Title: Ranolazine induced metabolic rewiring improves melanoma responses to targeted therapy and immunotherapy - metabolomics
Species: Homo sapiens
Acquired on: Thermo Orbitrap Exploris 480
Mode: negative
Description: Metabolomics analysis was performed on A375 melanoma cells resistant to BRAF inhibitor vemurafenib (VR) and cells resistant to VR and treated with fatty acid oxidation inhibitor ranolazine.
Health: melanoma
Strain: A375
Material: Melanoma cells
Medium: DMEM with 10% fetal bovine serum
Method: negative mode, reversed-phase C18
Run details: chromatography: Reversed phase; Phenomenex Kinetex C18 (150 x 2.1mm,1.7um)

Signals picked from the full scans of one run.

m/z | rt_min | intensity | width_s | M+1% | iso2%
273.098 | 2.45 | 6.0e4 | 4 | - | -
111.000 | 2.45 | 5.0e4 | 6 | - | -
345.228 | 2.45 | 1.5e5 | 2 | - | -
388.155 | 2.45 | 1.1e5 | 3 | - | -
538.377 | 2.45 | 7.3e4 | 9 | - | -
398.258 | 2.45 | 6.3e4 | 5 | - | -
309.174 | 2.45 | 5.6e4 | 2 | - | -
343.177 | 2.45 | 5.4e4 | 2 | - | -
331.213 | 2.46 | 3.1e5 | 2 | - | -
425.328 | 2.46 | 1.2e5 | 3 | - | -
463.292 | 2.46 | 1.1e5 | 4 | - | -
361.187 | 2.46 | 1.1e5 | 1 | - | -
301.166 | 2.46 | 6.5e4 | 3 | - | -
317.197 | 2.46 | 4.1e5 | 2 | 23 | -
101.061 | 2.46 | 1.1e5 | 3 | - | -
439.247 | 2.46 | 9.4e4 | 4 | - | -
126.965 | 2.46 | 7.6e4 | 6 | - | -
557.333 | 2.46 | 6.5e4 | 2 | - | -
341.181 | 2.46 | 5.0e4 | 4 | - | -
303.181 | 2.47 | 5.9e5 | 1 | - | -
771.518 | 2.47 | 4.4e5 | 3 | 54 | -
145.051 | 2.47 | 1.8e5 | 1 | - | -
131.035 | 2.47 | 1.1e5 | 14 | - | -
194.906 | 2.47 | 8.1e4 | 2 | - | -
100.934 | 2.47 | 6.5e4 | 2 | - | -
137.892 | 2.47 | 5.4e4 | 3 | - | -
590.339 | 2.47 | 5.1e4 | 3 | - | -
277.184 | 2.47 | 5.1e4 | 5 | - | -
403.270 | 2.47 | 9.9e4 | 4 | - | -
132.900 | 2.47 | 8.5e4 | 6 | - | -
85.029 | 2.47 | 8.1e4 | 6 | - | -
674.485 | 2.47 | 6.9e4 | 9 | - | -
698.513 | 2.47 | 6.4e4 | 3 | - | -
427.307 | 2.47 | 6.1e4 | 1 | - | -
867.540 | 2.47 | 6.0e4 | 2 | - | -
149.995 | 2.47 | 5.5e4 | 4 | - | -
586.532 | 2.47 | 7.1e4 | 10 | - | -
672.497 | 2.47 | 5.9e4 | 2 | - | -
289.166 | 2.48 | 5.0e5 | 2 | 18 | -
554.289 | 2.48 | 1.4e5 | 3 | 41 | -
474.347 | 2.48 | 1.3e5 | 1 | - | -
257.103 | 2.48 | 6.7e4 | 11 | - | -
257.140 | 2.48 | 5.7e4 | 8 | - | -
95.504 | 2.48 | 5.7e4 | 6 | - | -
143.991 | 2.48 | 1.6e5 | 14 | - | -
538.387 | 2.48 | 5.6e4 | 11 | - | -
461.291 | 2.49 | 7.0e4 | 1 | - | -
383.281 | 2.49 | 5.5e4 | 1 | - | -
269.212 | 2.49 | 4.3e5 | 1 | 17 | -
275.150 | 2.49 | 4.2e5 | 2 | - | -
599.508 | 2.49 | 8.6e4 | 1 | - | -
369.301 | 2.50 | 3.1e5 | 2 | 21 | -
225.186 | 2.50 | 3.1e5 | 2 | 13 | -
341.270 | 2.50 | 2.2e5 | 2 | - | -
555.481 | 2.50 | 1.1e5 | 2 | 33 | -
96.838 | 2.50 | 7.3e4 | 3 | - | -
160.911 | 2.50 | 6.4e4 | 7 | - | -
231.087 | 2.50 | 6.4e4 | 16 | - | -
419.320 | 2.50 | 5.5e4 | 3 | - | -
433.317 | 2.50 | 6.5e4 | 2 | - | -
219.175 | 2.51 | 2.3e5 | 3 | - | -
429.286 | 2.51 | 2.1e5 | 2 | - | -
798.537 | 2.51 | 6.3e4 | 3 | - | -
536.406 | 2.51 | 6.3e4 | 6 | - | -
140.986 | 2.51 | 5.9e4 | 5 | - | -
158.082 | 2.51 | 5.8e4 | 7 | - | -
261.134 | 2.51 | 3.9e5 | 1 | - | -
337.215 | 2.51 | 1.5e5 | 1 | - | -
134.047 | 2.51 | 5.5e4 | 1 | - | -
137.892 | 2.51 | 5.1e4 | 2 | - | -
271.228 | 2.51 | 3.4e5 | 2 | - | -
821.535 | 2.52 | 1.6e5 | 3 | 48 | -
103.040 | 2.52 | 8.3e4 | 15 | - | -
419.329 | 2.52 | 6.5e4 | 12 | - | -
271.119 | 2.52 | 6.5e4 | 11 | - | -
526.203 | 2.52 | 5.8e4 | 1 | - | -
114.936 | 2.52 | 5.8e4 | 3 | - | -
158.127 | 2.52 | 5.8e4 | 2 | - | -
538.377 | 2.52 | 7.2e4 | 3 | - | -
389.292 | 2.53 | 5.7e5 | 10 | - | -
564.344 | 2.53 | 5.5e5 | 3 | 36 | 11
106.041 | 2.53 | 5.3e5 | 2 | - | -
543.481 | 2.53 | 5.2e5 | 1 | 32 | -
897.550 | 2.53 | 4.4e5 | 4 | 57 | 17
180.034 | 2.53 | 3.1e5 | 8 | - | -
429.213 | 2.53 | 2.0e5 | 2 | - | -
790.538 | 2.53 | 2.0e5 | 8 | - | -
797.534 | 2.53 | 1.6e5 | 3 | - | -
309.174 | 2.53 | 1.1e5 | 2 | - | -
119.947 | 2.53 | 7.6e4 | 9 | - | -
597.368 | 2.53 | 7.6e4 | 9 | - | -
549.290 | 2.53 | 7.6e4 | 6 | - | -
705.471 | 2.53 | 6.9e4 | 5 | - | -
744.546 | 2.53 | 6.8e4 | 15 | - | -
243.160 | 2.53 | 6.5e4 | 2 | - | -
721.501 | 2.53 | 6.3e4 | 5 | - | -
481.302 | 2.53 | 6.2e4 | 5 | - | -
571.349 | 2.53 | 5.6e4 | 3 | - | -
732.483 | 2.53 | 5.1e4 | 3 | - | -
590.339 | 2.53 | 5.0e4 | 2 | - | -
